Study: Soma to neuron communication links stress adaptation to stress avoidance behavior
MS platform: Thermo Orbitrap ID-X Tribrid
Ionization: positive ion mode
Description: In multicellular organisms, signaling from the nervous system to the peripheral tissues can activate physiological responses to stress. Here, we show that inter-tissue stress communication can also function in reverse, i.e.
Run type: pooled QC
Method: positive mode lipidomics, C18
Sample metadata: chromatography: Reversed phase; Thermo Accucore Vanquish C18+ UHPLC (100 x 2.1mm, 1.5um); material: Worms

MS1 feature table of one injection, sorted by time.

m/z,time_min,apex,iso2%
872.6758,18.72,6.3e5,-
753.7439,18.72,5.9e5,-
694.6818,18.72,4.7e5,-
618.6180,18.75,1.6e6,-
658.6107,18.75,9.2e5,-
723.7334,18.75,8.6e5,-
936.7069,18.75,6.9e5,-
681.6864,18.75,4.6e5,-
737.7491,18.75,4.3e5,-
621.5816,18.75,3.0e5,-
831.7310,18.75,2.0e5,-
670.5979,18.77,6.7e5,-
756.6707,18.77,5.9e5,-
816.6473,18.77,4.9e5,-
784.7022,18.77,4.7e5,-
698.6287,18.77,3.3e5,-
720.6469,18.80,3.9e5,-
784.6447,18.80,3.1e5,-
743.7234,18.80,2.1e5,-
654.6031,18.80,1.8e5,-
682.5977,18.82,1.0e6,-
778.6915,18.82,8.5e5,-
713.5687,18.82,7.9e5,-
1030.7828,18.82,6.6e5,31
749.6392,18.82,5.8e5,-
1004.7671,18.82,4.1e5,-
792.7071,18.82,2.6e5,-
680.6184,18.82,1.6e5,-
875.7528,18.82,1.5e5,-
860.6757,18.85,4.7e5,-
681.6192,18.85,1.7e5,-
726.6756,18.87,1.4e6,-
768.7224,18.87,7.4e5,-
639.6026,18.87,6.6e5,-
603.5320,18.87,5.8e5,-
739.6711,18.87,5.1e5,-
703.5996,18.87,3.5e5,-
624.5924,18.87,3.4e5,-
683.6739,18.87,2.0e5,-
581.5501,18.90,1.5e6,-
668.6550,18.90,1.2e6,-
904.7595,18.90,2.6e5,-
638.6082,18.90,2.4e5,-
772.6447,18.92,3.5e5,-
886.6915,18.95,1.1e6,24
914.7221,18.95,3.7e5,-
798.7177,18.95,1.5e5,-
800.6768,18.95,1.5e5,-
662.6445,18.98,8.8e5,-
762.6608,18.98,8.6e5,19
739.5843,18.98,1.9e5,-
804.7071,18.98,1.8e5,-
991.7578,19.00,1.0e6,-
650.6447,19.00,1.0e6,-
968.6824,19.00,3.3e5,-
848.6759,19.00,2.7e5,-
830.6632,19.00,2.3e5,-
712.6811,19.03,8.7e5,-
700.6236,19.03,8.6e5,-
1018.7831,19.03,6.1e5,-
728.6552,19.03,4.2e5,-
874.7489,19.03,2.2e5,-
825.6865,19.05,1.1e6,27
609.5816,19.05,8.5e5,-
792.7073,19.05,6.1e5,-
727.5845,19.05,4.0e5,-
912.7071,19.05,3.9e5,-
838.6816,19.05,3.7e5,-
806.7230,19.05,2.9e5,-
631.5636,19.05,2.6e5,-
478.3008,19.05,2.4e5,-
803.6141,19.05,2.0e5,-
688.6234,19.08,4.8e5,-
794.6092,19.08,1.6e5,-
454.2645,19.08,1.5e5,-
449.2939,19.08,1.5e5,-
781.4588,19.10,7.7e5,-
874.6913,19.10,7.2e5,-
766.6915,19.10,3.1e5,-
701.5687,19.10,2.6e5,-
798.7542,19.10,1.8e5,-
642.6029,19.13,1.1e6,-
702.6365,19.13,9.5e5,-
628.5873,19.13,6.7e5,-
607.5655,19.13,6.0e5,-
864.7646,19.13,5.4e5,-
647.5583,19.13,4.1e5,-
767.7593,19.13,4.1e5,-
918.7751,19.13,2.7e5,-
836.6757,19.13,2.2e5,-
760.6445,19.15,6.4e5,-
725.7128,19.15,3.7e5,-
840.6859,19.15,2.5e5,-
810.6598,19.15,2.5e5,-
744.7224,19.15,2.3e5,-
674.6445,19.18,5.2e5,-
702.6755,19.18,3.4e5,-
596.5973,19.18,2.2e5,-
788.6760,19.18,1.8e5,-
652.6241,19.18,1.5e5,-
